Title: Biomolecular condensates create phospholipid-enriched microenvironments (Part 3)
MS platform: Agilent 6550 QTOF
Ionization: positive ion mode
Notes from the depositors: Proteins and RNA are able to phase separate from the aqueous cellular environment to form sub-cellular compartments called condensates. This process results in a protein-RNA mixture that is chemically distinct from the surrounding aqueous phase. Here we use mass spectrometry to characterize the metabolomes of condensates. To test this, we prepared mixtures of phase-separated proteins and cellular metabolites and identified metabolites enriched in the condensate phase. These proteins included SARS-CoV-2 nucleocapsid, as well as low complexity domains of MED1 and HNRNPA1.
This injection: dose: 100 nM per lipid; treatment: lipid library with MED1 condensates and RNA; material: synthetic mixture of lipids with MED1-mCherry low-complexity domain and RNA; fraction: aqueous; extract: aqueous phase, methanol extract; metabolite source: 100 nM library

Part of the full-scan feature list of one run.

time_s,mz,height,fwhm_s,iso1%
585,187.072,1.3e4,5,-
589,159.076,3.5e4,13,-
589,295.117,1.7e4,8,-
590,246.108,3.2e4,12,-
590,247.093,2.9e4,13,-
590,370.091,2.5e4,13,-
590,186.087,2.4e4,10,-
590,316.099,1.3e4,11,-
592,143.081,1.2e4,9,-
593,275.136,1.3e4,4,-
594,244.206,3.7e4,16,-
594,637.134,2.7e4,10,-
594,304.300,2.4e4,10,-
594,256.263,1.3e4,8,-
594,286.274,1.2e4,4,-
594,165.113,1.2e4,5,-
596,191.103,2.9e4,26,-
598,368.425,1.9e4,10,-
598,244.263,1.3e4,5,-
599,402.357,2.9e4,11,-
599,367.146,2.4e4,12,-
599,254.175,1.6e4,11,-
600,215.103,2.4e4,10,-
600,260.166,1.6e4,33,-
600,213.185,1.3e4,19,-
600,291.012,1.3e4,7,-
601,169.097,3.0e4,12,-
601,228.232,2.3e4,12,-
601,219.138,1.9e4,36,-
601,235.170,1.3e4,29,-
601,411.286,1.1e4,19,-
602,262.180,4.1e4,13,-
602,230.248,4.0e4,11,-
602,214.180,3.7e4,11,-
602,473.265,3.0e4,38,-
602,461.359,2.2e4,33,-
602,283.203,2.2e4,25,-
602,120.065,1.8e4,6,-
602,208.170,1.3e4,21,-
603,371.254,1.6e4,22,-
604,412.281,3.0e4,35,-
604,222.116,2.3e4,39,-
604,185.056,1.7e4,9,-
604,195.185,1.7e4,11,-
604,209.154,1.6e4,28,-
604,209.192,1.5e4,27,-
604,317.056,1.4e4,15,-
604,263.235,1.4e4,29,-
604,252.240,1.2e4,20,-
604,202.216,1.1e4,5,-
604,199.169,1.1e4,9,-
604,343.224,1.1e4,12,-
605,237.221,2.8e4,48,-
605,302.197,2.7e4,44,-
605,312.190,2.6e4,44,-
605,137.096,2.6e4,10,-
605,197.153,1.6e4,31,-
605,193.159,1.2e4,7,-
605,219.100,1.1e4,7,-
606,367.094,3.7e4,17,-
606,226.179,2.4e4,11,-
606,291.130,2.2e4,9,-
606,224.128,1.6e4,31,-
606,379.183,1.3e4,11,-
606,241.216,1.2e4,12,-
606,367.223,1.1e4,10,-
607,242.284,3.1e4,11,-
607,161.096,8.7e3,6,-
608,371.047,1.1e4,4,-
608,121.051,1.0e4,10,-
609,227.200,1.3e4,18,-
609,319.167,1.3e4,8,-
609,249.222,9.7e3,4,-
610,257.933,2.7e4,18,-
610,629.153,1.2e4,5,-
610,291.266,9.1e3,5,-
611,181.170,2.0e4,8,-
611,198.128,1.0e4,4,-
612,282.207,2.7e4,9,-
612,309.254,1.6e4,6,-
613,211.180,1.9e4,9,-
614,212.119,2.4e4,7,-
614,213.194,1.8e4,6,-
614,309.216,1.6e4,7,-
615,825.088,1.5e4,5,-
616,143.081,3.0e4,22,-
617,170.092,3.6e4,13,-
617,141.066,2.5e4,15,-
617,249.073,2.2e4,7,-
617,167.154,2.1e4,8,-
619,316.076,4.1e4,5,-
619,317.068,2.7e4,5,-
620,921.222,3.2e4,6,-
627,185.165,3.5e4,8,-
627,125.107,2.8e4,10,-
627,153.138,2.5e4,7,-
627,366.170,2.2e4,5,-
627,257.173,2.0e4,5,-
628,222.149,3.1e4,7,-
628,174.077,1.8e4,6,-
628,412.281,1.7e4,4,-
629,222.116,1.9e4,5,-
629,384.258,1.6e4,4,-
630,139.123,4.2e4,7,-
632,937.200,2.3e4,4,-
633,185.092,3.3e4,5,-
634,299.106,3.7e4,7,-
635,371.075,3.0e4,29,-
636,268.238,3.0e4,7,-
636,226.192,3.0e4,4,-
637,210.186,3.9e4,8,-
637,1283.210,3.7e4,7,-
658,217.082,2.3e4,4,-
661,201.087,2.1e4,27,-
666,310.260,2.0e4,9,-
670,279.207,2.0e4,20,-
671,176.139,2.9e4,31,-
671,570.360,1.8e4,12,-
675,473.265,1.7e4,155,-
675,202.083,1.3e4,5,-
676,178.106,1.5e4,7,-
681,261.108,1.0e4,8,-
682,191.103,3.8e4,10,-
684,592.373,2.3e4,16,56
687,158.154,3.2e4,41,-
695,412.281,2.4e4,139,-
695,208.046,1.2e4,10,-
696,276.217,2.0e4,17,-
698,353.156,9.9e3,5,-
699,614.386,2.2e4,16,60
704,215.150,3.3e4,14,-
706,370.163,2.9e4,10,-
710,636.399,2.0e4,17,69
711,278.193,2.2e4,68,-
713,279.206,1.7e4,174,-
713,461.359,1.5e4,138,-
715,60.044,1.5e4,164,-
715,60.062,9.4e3,13,-
716,367.094,3.5e4,137,-
718,209.190,9.7e3,11,-
721,658.413,1.7e4,20,64
721,277.251,8.9e3,9,-
723,247.167,2.0e4,36,-
723,379.183,1.6e4,91,-
724,159.077,2.1e4,16,-
724,371.253,1.6e4,163,-
724,247.140,1.1e4,8,-
725,102.055,2.7e4,18,-
725,131.081,2.7e4,57,-
726,287.174,1.6e4,11,-
729,343.111,1.9e4,166,-
731,167.117,9.7e3,5,-
731,209.190,9.3e3,13,-
732,186.088,2.5e4,16,-
733,143.082,2.3e4,232,-
733,336.236,1.3e4,119,-
735,282.229,2.3e4,12,-
735,680.426,1.3e4,17,-
735,915.228,9.3e3,14,-
736,183.149,2.0e4,13,-
736,353.235,1.3e4,126,-
742,384.257,3.0e4,178,-
744,184.133,4.3e4,12,-
745,213.159,1.3e4,7,-
745,284.212,9.7e3,5,-
747,702.439,1.1e4,10,-
748,241.216,1.0e4,34,-
751,915.227,8.6e3,9,-
752,185.141,1.7e4,15,-
755,370.243,4.0e4,169,-
756,170.081,1.2e4,8,-
756,367.223,8.7e3,7,-
761,159.077,9.1e3,7,-
762,209.190,1.1e4,54,-
763,209.154,1.2e4,71,-
766,463.215,2.5e4,13,-
766,449.199,1.7e4,11,-
773,203.105,2.4e4,331,-
784,269.139,1.1e4,17,-
797,199.108,1.7e4,17,-
799,257.163,1.8e4,19,-
800,190.091,1.2e4,45,-
800,291.266,1.1e4,107,-
807,461.359,1.2e4,6,-
807,209.154,1.1e4,13,-
809,259.178,1.9e4,14,-
813,190.090,1.1e4,9,-
814,252.240,1.2e4,112,-
818,263.236,1.3e4,139,-
818,309.206,1.3e4,58,-
819,257.163,1.8e4,12,-
819,199.108,1.3e4,7,-
819,330.099,2.1e4,164,-
821,363.225,1.4e4,4,-
828,161.096,1.4e4,116,-
831,138.091,1.4e4,161,-
834,233.114,1.2e4,6,-
837,399.071,4.2e4,32,-
839,449.147,3.0e4,32,-
839,263.236,1.3e4,35,-
841,279.160,1.7e4,226,-
841,400.072,8.7e3,4,-
842,435.293,1.2e4,22,-
842,249.221,9.2e3,21,-
843,463.292,1.0e4,22,-
844,418.289,3.0e4,30,-
844,83.060,2.0e4,23,-
846,481.302,1.7e4,25,-
846,494.335,1.3e4,19,-
847,98.071,1.4e4,20,-
847,425.276,1.4e4,22,-
848,58.064,2.7e4,26,-
849,623.136,9.5e3,22,-
850,555.318,1.6e4,29,-
851,901.237,8.3e3,17,-
852,449.276,2.3e4,32,-
854,241.216,9.0e3,19,-
854,317.057,8.3e3,14,-
857,235.170,1.8e4,249,-
858,209.153,1.3e4,34,-
858,252.240,1.3e4,31,-
858,209.190,1.2e4,30,-
862,343.111,1.1e4,31,-
874,129.066,1.4e4,18,-
878,161.096,1.5e4,48,-
883,147.113,2.4e4,14,-
892,371.075,3.5e4,130,-
913,279.159,1.7e4,7,-
924,261.108,2.3e4,117,-
932,235.169,1.8e4,29,-
935,279.160,1.8e4,4,-
945,343.111,1.7e4,21,-
951,310.122,3.4e4,137,-
951,119.082,2.9e4,15,-
952,131.081,3.0e4,88,-
956,306.130,2.9e4,138,-
962,323.135,2.9e4,334,-
963,238.116,2.8e4,175,-
1001,629.153,3.2e4,41,-
1005,177.088,7.8e3,38,-
1006,185.164,1.2e4,39,-
1007,291.264,8.3e3,31,-
1008,269.247,7.0e3,10,-
1011,313.195,6.3e3,14,-
1012,327.208,9.4e3,52,-
1013,227.159,5.9e3,10,-
1019,407.073,9.4e3,36,-
1024,651.134,2.3e4,84,27
1027,328.112,1.7e4,49,-
1028,427.281,8.8e3,61,-
1031,379.183,1.1e4,35,-
1031,269.173,5.1e3,27,-
1032,368.255,3.5e4,192,-
1032,673.116,1.8e4,151,-
1032,327.259,6.4e3,6,-
1033,412.281,1.3e4,47,-
1033,341.275,4.3e3,25,-
1034,283.263,5.3e3,31,-
1036,341.200,6.1e3,82,-
1036,287.232,4.0e3,38,-
1037,313.273,4.3e3,21,-
1038,289.244,3.6e3,17,-
1038,339.225,3.5e3,17,-
1039,257.075,3.5e3,12,-
1040,660.082,5.1e3,29,-
1040,129.065,3.9e3,20,-
1040,327.289,3.1e3,12,-
1041,269.247,6.1e3,46,-
1041,285.241,4.3e3,29,-
1041,247.226,4.3e3,14,-
1041,229.143,3.1e3,7,-
1041,210.193,2.8e3,8,-
1041,487.303,2.6e3,57,-
1041,428.285,2.6e3,17,-
1041,413.335,2.6e3,53,-
1042,355.291,3.9e3,7,-
1042,208.171,3.1e3,10,-
1042,400.252,2.9e3,16,-
1042,201.112,2.5e3,34,-
1042,643.168,2.5e3,17,-
1043,271.226,3.8e3,38,-
1043,643.345,3.8e3,13,-
1043,102.055,3.6e3,42,-
1043,638.100,3.4e3,24,-
1043,308.300,1.9e3,14,-
1044,348.014,5.2e3,28,-
1044,313.145,4.0e3,36,-
1044,259.164,2.6e3,5,-
1044,675.467,2.5e3,36,-
1044,1031.152,2.4e3,18,-
1045,682.064,6.1e3,34,-
1045,265.106,3.6e3,41,-
1045,280.206,3.3e3,21,-
1045,278.263,2.8e3,21,-
1045,399.316,2.7e3,13,-
1045,449.339,2.5e3,13,-
1045,155.107,1.9e3,4,-
1046,704.046,7.4e3,37,-
1046,299.256,3.8e3,18,-
1046,273.217,3.1e3,13,-
1046,137.096,2.0e3,23,-
1047,259.197,3.8e3,8,-
1047,245.185,3.0e3,19,-
1047,207.174,2.7e3,55,-
1047,303.268,2.6e3,30,-
1047,537.023,1.9e3,13,-
1047,359.290,1.7e3,6,-
1048,301.213,4.8e3,36,-
1048,386.259,3.3e3,47,-
1048,415.244,2.5e3,23,-
1048,349.234,2.3e3,8,-
1048,356.325,2.1e3,8,-
1048,309.280,2.1e3,20,-
1049,173.091,7.3e3,147,-
1049,726.028,7.2e3,42,33
1049,185.156,3.9e3,98,-
1049,273.179,3.2e3,10,-
1049,278.146,2.7e3,10,-
1049,286.209,2.6e3,16,-
1049,411.358,2.5e3,22,-
1049,250.224,2.2e3,27,-
1049,387.285,2.2e3,12,-
1049,296.106,2.1e3,12,-
1049,298.243,2.1e3,15,-
1049,246.172,2.0e3,7,-
1049,683.066,2.0e3,8,-
1049,102.091,2.0e3,23,-
1049,397.266,1.8e3,10,-
1050,211.132,2.8e3,30,-
1050,1040.100,2.6e3,18,-
1050,301.251,2.3e3,17,-
1050,401.300,2.1e3,11,-
1050,111.044,1.8e3,7,-
1051,344.014,9.6e3,36,-
1051,257.180,3.0e3,10,-
1051,273.220,2.9e3,6,-
1051,421.333,2.6e3,50,-
1051,322.294,2.2e3,18,-
1051,179.108,1.9e3,6,-
1051,328.289,1.8e3,9,-
1052,219.102,3.7e3,24,-
1052,239.089,2.2e3,22,-
1052,230.174,2.1e3,5,-
1053,389.973,3.2e4,46,18
1053,302.020,5.6e3,33,-
1053,313.198,4.9e3,9,-
1053,359.247,3.0e3,8,-
1053,275.170,2.7e3,10,-
1053,195.066,2.1e3,9,-
1054,462.362,3.0e3,52,-
1054,208.170,2.9e3,85,-
1054,385.340,2.0e3,19,-
1054,111.054,1.8e3,16,-
1055,335.182,8.9e3,13,-
1055,179.144,2.1e3,16,-
1055,264.244,2.1e3,20,-
1055,197.118,2.1e3,6,-
1055,314.272,2.1e3,5,-
1055,705.047,2.0e3,6,-
1056,387.978,3.0e3,35,-
1056,399.319,2.8e3,37,-
1056,123.081,2.4e3,5,-
1056,233.190,2.1e3,11,-
1057,748.010,5.1e3,37,-
1057,718.082,3.7e3,90,-
1057,271.198,3.2e3,18,-
1057,281.248,2.7e3,37,-
1057,318.914,2.3e3,14,-
1058,365.996,4.3e3,33,-
1058,204.121,3.4e3,34,-
1058,471.976,2.7e3,28,-
1058,276.165,1.9e3,7,-
1058,280.247,1.8e3,7,-
1059,366.096,2.2e3,10,-
1059,331.043,2.0e3,7,-
1060,249.146,4.7e3,21,-
1060,65.018,3.5e3,91,-
1060,185.117,2.5e3,35,-
1061,299.256,3.5e3,12,-
1061,324.002,3.4e3,38,-
1061,217.109,3.3e3,7,-
1061,218.139,2.3e3,17,-
1061,181.122,2.1e3,23,-
1061,245.079,1.9e3,10,-
1062,309.169,6.2e3,61,-
1062,345.201,2.9e3,37,-
1062,193.122,2.6e3,27,-
1062,197.081,2.4e3,13,-
1062,289.213,2.3e3,4,-
1062,377.303,2.1e3,21,-
1062,319.186,1.8e3,6,-
1063,373.267,2.0e3,10,-
1064,769.992,3.1e3,39,-
1064,270.144,1.7e3,10,-
1065,219.105,3.3e3,9,-
1065,365.252,2.0e3,11,-
1065,300.253,1.9e3,12,-
1066,507.943,7.4e3,48,-
1066,353.169,2.2e3,11,-
1067,133.097,1.6e4,24,-
